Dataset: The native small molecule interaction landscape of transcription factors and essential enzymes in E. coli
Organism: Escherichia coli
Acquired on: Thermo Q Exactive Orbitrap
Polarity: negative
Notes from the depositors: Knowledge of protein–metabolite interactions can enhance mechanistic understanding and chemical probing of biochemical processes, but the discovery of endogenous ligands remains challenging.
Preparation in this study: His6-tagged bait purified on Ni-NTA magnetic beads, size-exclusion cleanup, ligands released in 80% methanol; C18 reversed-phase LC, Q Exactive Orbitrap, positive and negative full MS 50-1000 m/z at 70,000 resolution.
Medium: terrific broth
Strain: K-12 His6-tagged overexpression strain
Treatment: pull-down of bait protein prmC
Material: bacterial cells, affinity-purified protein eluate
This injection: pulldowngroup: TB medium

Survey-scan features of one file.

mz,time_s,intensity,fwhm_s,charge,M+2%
228.931,338,1.9e5,45,-,-
159.083,339,6.2e5,20,1,4
162.959,339,2.1e5,47,-,-
167.052,362,2.1e5,107,1,-
157.122,364,1.5e6,13,1,-
172.957,368,9.4e5,228,-,-
170.978,369,2.6e5,256,-,-
133.013,369,1.7e5,187,-,-
161.044,375,2.6e5,433,1,-
272.883,376,7.8e5,46,-,-
273.883,376,1.6e5,45,-,-
177.076,376,1.6e5,331,-,-
227.165,381,2.4e5,9,1,-
114.933,383,2.5e5,81,-,-
120.065,384,2.3e5,427,-,-
293.176,389,8.5e5,11,1,-
171.138,391,7.7e5,11,1,-
309.170,391,1.5e5,10,-,-
240.870,396,9.6e5,60,-,-
238.869,396,6.7e5,60,-,-
237.871,396,6.4e5,60,-,-
234.872,396,6.0e5,60,-,-
239.871,396,3.9e5,60,-,-
242.872,396,3.8e5,60,-,-
236.870,396,3.7e5,60,-,-
148.076,398,1.6e5,448,-,-
185.154,402,2.4e5,10,-,-
313.238,403,1.8e5,7,-,-
221.121,406,1.9e6,6,1,5
447.134,407,3.5e5,6,1,-
193.071,409,1.2e6,9,1,7
116.927,411,9.9e6,81,-,-
165.040,411,2.1e6,11,1,6
318.207,411,2.0e6,5,1,-
117.927,411,1.2e6,81,-,-
149.008,411,4.6e5,12,-,-
118.926,411,3.1e5,79,-,-
166.039,411,2.1e5,11,-,-
179.055,411,1.6e5,11,-,-
199.169,412,1.9e6,6,1,-
412.966,412,3.4e5,5,-,-
368.976,412,2.5e5,5,-,-
125.899,412,1.9e5,46,-,-
279.917,413,3.9e5,5,-,-
270.207,414,1.8e5,7,-,-
299.259,418,2.3e5,9,1,-
160.892,419,6.1e5,108,-,-
213.185,419,4.5e5,10,1,-
121.065,422,5.0e5,20,1,-
164.894,422,3.8e5,108,-,-
494.969,422,2.0e5,6,-,-
161.912,424,2.0e5,106,-,-
227.201,428,9.6e6,6,1,1
161.893,428,3.6e5,104,-,-
162.892,429,8.9e5,108,-,-
156.894,429,5.3e5,107,-,-
158.892,429,3.4e5,105,-,-
341.280,429,1.7e5,6,-,-
346.238,430,2.1e5,5,-,-
184.983,432,1.2e6,6,-,-
159.893,432,5.7e5,110,-,-
226.181,432,3.4e5,11,-,-
179.055,432,1.8e5,8,-,-
361.205,433,3.6e5,5,-,-
120.995,433,2.2e5,5,-,-
212.074,434,3.7e5,444,-,-
239.059,435,3.5e6,7,1,10
297.152,435,3.3e6,7,1,2
223.028,435,2.2e6,7,-,-
240.058,435,4.6e5,7,-,-
553.285,435,3.5e5,5,1,-
253.217,435,3.0e5,7,-,-
224.027,435,2.6e5,7,-,-
408.206,435,2.5e5,6,-,-
225.024,435,1.9e5,7,-,-
265.148,436,1.2e8,6,1,5
648.418,436,1.8e6,5,1,-
365.073,436,1.5e6,6,1,-
594.962,436,2.8e5,5,-,-
671.441,436,2.2e5,7,1,-
305.140,436,2.0e5,6,-,-
439.112,436,1.6e5,7,-,-
409.259,436,1.5e5,6,-,-
241.217,438,3.5e6,7,1,-
134.893,439,2.7e6,72,-,-
265.108,439,1.4e6,5,1,-
136.890,439,8.4e5,97,-,-
216.853,439,6.3e5,91,-,-
385.165,439,4.8e5,6,1,-
145.049,439,4.5e5,6,-,-
431.171,439,3.9e5,6,-,-
135.893,439,2.9e5,105,-,-
180.841,439,2.5e5,29,-,-
178.843,439,2.5e5,54,-,-
119.049,439,2.2e5,5,-,-
453.285,439,1.6e5,5,-,-
321.174,440,1.2e6,5,-,-
165.073,440,2.2e5,34,-,-
194.905,441,1.1e6,14,-,-
272.883,441,3.3e5,13,1,-
279.232,441,2.6e5,7,-,-
497.312,441,1.8e5,6,-,-
195.905,441,1.7e5,14,-,-
271.228,442,2.0e5,12,-,-
311.168,444,5.8e6,7,1,5
279.163,445,3.6e5,6,-,-
381.337,445,1.8e5,7,-,-
309.174,446,7.4e5,5,-,-
123.901,446,5.1e5,106,-,-
267.232,446,1.7e5,7,-,-
125.899,446,1.6e5,9,-,-
255.232,447,8.8e7,5,1,1
345.210,447,4.4e5,5,-,-
105.000,447,2.8e5,5,-,-
221.103,447,1.9e5,6,-,-
301.238,447,1.6e5,5,-,-
149.060,450,1.6e5,485,-,-
353.200,451,4.5e5,5,-,-
374.244,451,3.0e5,5,-,-
196.983,452,1.9e6,6,1,-
218.985,452,5.1e5,7,-,-
355.167,452,4.4e5,5,-,-
156.012,452,3.6e5,6,-,-
356.000,452,2.8e5,6,-,-
402.006,452,1.9e5,6,-,-
325.184,453,2.9e7,7,1,4
281.248,453,6.0e6,5,1,2
293.179,453,2.5e6,6,1,-
385.178,453,7.7e5,5,-,-
421.226,453,6.1e5,5,1,-
425.109,453,3.6e5,7,1,-
183.010,453,2.2e5,7,-,-
768.491,453,1.6e5,6,1,-
397.225,454,1.8e5,7,-,-
788.975,455,3.0e6,5,1,-
163.060,455,6.1e5,23,-,-
279.123,455,4.3e5,6,1,-
299.259,455,2.3e5,6,1,-
193.071,457,3.2e5,8,-,-
269.248,458,2.7e6,8,1,2
485.278,458,5.6e5,5,-,-
529.304,459,4.8e5,5,1,-
573.331,459,3.2e5,5,-,-
339.199,460,7.2e6,8,1,5
135.044,460,2.7e6,6,1,-
580.339,460,1.7e5,5,-,-
125.899,460,1.5e5,12,-,-
347.244,462,8.4e5,5,1,-
389.254,462,5.0e5,56,-,-
307.195,463,5.2e5,6,-,-
337.205,465,3.8e6,5,1,-
413.196,465,1.2e6,7,1,-
295.264,465,3.5e5,5,-,-
267.091,466,2.0e6,6,-,-
251.059,466,5.3e5,6,-,-
268.090,466,2.3e5,6,-,-
269.087,466,2.1e5,5,-,-
473.282,469,4.8e5,6,-,-
423.384,469,2.5e5,7,1,-
417.249,469,1.8e5,26,1,-
283.264,470,9.5e7,5,1,2
381.231,470,2.9e6,6,1,-
353.215,470,1.6e5,6,-,-
165.040,472,1.0e6,10,-,-
321.210,472,1.0e6,5,-,-
239.059,472,6.0e5,7,-,-
425.257,473,1.3e6,5,-,-
313.078,473,7.7e5,6,-,-
351.221,475,2.8e5,6,-,-
469.283,476,8.0e5,5,-,-
513.309,477,5.1e5,5,-,-
564.343,478,5.2e5,5,1,-
557.336,478,2.1e5,5,-,-
346.177,478,2.0e5,5,-,-
163.112,478,1.5e5,7,-,-
395.247,479,2.2e5,5,-,-
297.279,482,2.2e5,6,-,-
409.262,488,2.6e5,5,-,-
311.295,494,1.6e6,5,1,-
295.122,494,3.6e5,6,-,-
146.024,494,1.6e5,459,-,-
375.275,495,4.5e5,5,-,-
465.431,495,3.3e5,6,-,-
389.218,495,1.8e5,38,-,-
207.138,495,1.5e5,24,-,-
364.270,497,3.7e5,9,-,-
385.259,498,2.0e5,51,1,-
193.071,500,2.5e6,6,-,-
267.091,500,2.3e6,6,-,-
165.040,500,1.7e6,6,-,-
149.008,500,4.1e5,8,-,-
268.090,500,2.5e5,5,-,-
269.087,500,2.4e5,5,-,-
194.071,500,2.4e5,6,-,-
513.343,500,1.8e5,5,-,-
166.039,500,1.7e5,7,-,-
557.369,500,1.6e5,6,-,-
329.288,501,1.3e7,45,1,4
251.059,501,5.6e5,6,-,-
1161.706,503,4.2e5,6,1,-
1205.732,503,2.7e5,5,1,-
129.091,503,1.8e5,108,-,-
1249.759,503,1.6e5,6,-,-
205.159,504,5.2e6,5,1,-
897.549,504,2.1e6,6,1,15
853.523,504,2.0e6,6,1,14
941.575,504,2.0e6,6,1,16
985.601,504,1.6e6,6,1,21
1029.628,504,1.3e6,7,1,19
809.497,504,1.3e6,6,1,14
1073.654,504,8.8e5,6,1,24
765.470,504,8.4e5,6,1,-
1117.680,504,6.5e5,6,1,21
297.047,504,3.7e5,7,-,-
721.444,504,3.0e5,5,1,-
345.283,506,3.2e5,33,-,-
301.165,506,1.5e5,40,-,-
327.309,507,1.3e7,27,1,3
999.617,507,3.8e5,5,1,-
357.283,507,3.4e5,27,-,-
1043.643,507,2.9e5,5,1,-
1087.669,507,2.1e5,5,-,-
336.327,507,2.0e5,8,-,-
911.565,508,3.6e5,6,1,-
955.591,508,3.4e5,6,1,-
867.539,508,3.4e5,6,1,-
823.512,508,2.8e5,6,-,-
391.234,510,4.9e5,46,-,-
327.272,510,3.5e5,50,-,-
343.267,510,2.7e5,40,-,-
659.401,511,1.8e5,5,-,-
387.275,513,2.0e6,33,1,-
219.175,513,1.4e6,9,1,-
332.271,513,9.7e5,48,1,-
228.966,513,2.9e5,81,-,-
571.348,513,2.1e5,5,-,-
154.946,516,6.1e5,35,-,-
408.285,516,5.1e5,43,-,-
169.031,516,4.2e5,58,-,-
419.265,516,2.8e5,37,1,-
449.221,516,2.3e5,43,-,-
323.153,517,2.9e5,7,-,-
152.967,517,2.4e5,61,-,-
404.273,517,2.1e5,42,-,-
108.995,518,1.5e5,24,-,-
339.326,520,4.4e5,6,-,-
432.296,521,3.0e5,34,-,-
467.231,521,2.0e5,39,-,-
467.286,521,2.0e5,43,-,-
405.286,522,3.3e7,38,1,6
331.267,522,5.0e6,49,-,-
479.304,522,2.5e6,57,1,-
407.265,522,1.5e6,50,1,-
168.998,522,1.2e6,63,-,-
465.252,522,1.0e6,42,-,-
150.988,522,8.1e5,63,-,-
403.270,522,7.9e5,48,-,-
329.251,522,7.1e5,49,-,-
507.478,522,3.4e5,8,-,-
465.270,522,3.3e5,36,-,-
231.087,522,3.2e5,136,-,-
481.283,522,2.5e5,42,-,-
447.242,522,2.2e5,30,-,-
343.176,522,1.5e5,88,-,-
389.272,523,2.5e5,50,-,-
333.263,523,1.7e5,45,-,-
175.060,523,1.6e5,111,-,-
302.985,523,1.6e5,72,-,-
387.239,523,1.6e5,45,-,-
239.059,524,5.6e5,9,-,-
321.192,525,3.8e5,9,-,-
449.294,525,3.4e5,89,-,-
226.986,525,3.3e5,61,-,-
367.197,525,3.0e5,10,-,-
437.240,525,2.0e5,34,-,-
483.263,526,5.8e5,53,1,-
409.245,528,1.5e5,43,-,-
403.306,529,1.9e6,43,1,-
167.019,529,1.0e6,57,-,-
477.325,529,7.2e5,46,1,-
391.288,529,5.0e5,70,-,-
419.301,529,3.2e5,41,1,-
466.254,529,2.8e5,43,-,-
433.316,529,2.5e5,41,-,-
794.571,529,2.4e5,41,1,-
385.296,529,2.2e5,46,-,-
719.486,530,9.5e5,3,-,-
697.291,532,8.7e6,5,1,12
681.296,532,6.3e6,5,1,8
447.133,532,2.1e6,5,1,-
671.267,532,1.5e6,5,-,-
901.445,532,1.2e6,5,1,-
1041.584,532,7.5e5,5,1,-
523.239,532,2.0e5,50,-,-
464.275,533,4.1e5,42,-,-
443.242,533,3.4e5,57,-,-
555.302,533,2.4e5,44,-,-
245.066,533,1.7e5,90,-,-
717.569,533,1.7e5,37,-,-
140.985,535,8.8e5,24,-,-
379.268,538,2.0e5,52,-,-
377.272,539,7.1e6,67,-,-
453.270,539,9.0e5,63,-,-
375.257,539,7.3e5,43,1,-
461.294,539,5.2e5,48,1,-
793.569,539,3.6e5,45,-,-
481.302,539,3.0e5,60,-,-
512.259,539,3.0e5,52,-,-
501.229,539,2.8e5,57,1,44
291.144,539,1.6e5,71,-,-
648.418,539,1.5e5,39,-,-
265.262,540,1.7e5,56,-,-
541.250,540,1.7e5,38,-,-
433.245,542,1.8e5,49,-,-
116.933,546,5.8e5,16,-,-
250.144,546,3.0e5,6,-,-
378.276,551,1.6e6,66,1,-
511.257,560,8.5e5,57,-,-
435.260,560,7.2e5,50,1,-
242.176,562,2.3e5,12,-,-
1173.759,566,2.9e5,13,1,-
825.107,568,5.5e5,5,1,-
1238.771,573,3.0e5,17,-,-
451.037,574,1.6e5,56,-,-
1177.782,575,1.3e6,15,-,-
1221.781,580,2.2e5,14,1,-
1175.776,582,3.7e6,16,1,-
1211.753,582,7.2e5,17,1,58
1178.786,582,4.0e5,17,-,-
1441.929,582,2.5e5,16,1,-
1239.773,583,2.7e5,15,-,-
367.358,584,1.7e5,9,-,-
281.103,584,1.5e5,17,-,-
265.033,586,2.2e5,31,-,-
451.030,586,1.8e5,14,-,-
149.008,591,6.2e5,10,-,-
241.056,591,3.2e5,9,-,-
225.024,591,2.5e5,10,-,-
239.059,592,3.6e6,9,-,-
223.028,592,2.5e6,10,-,-
165.040,592,1.9e6,10,-,-
313.078,592,1.4e6,10,-,-
877.215,592,1.4e6,9,1,63
240.058,592,4.8e5,9,-,-
297.047,592,3.3e5,10,-,-
224.027,592,3.2e5,9,-,-
314.077,592,2.9e5,8,-,-
869.184,592,2.7e5,9,-,-
894.204,592,2.2e5,8,1,-
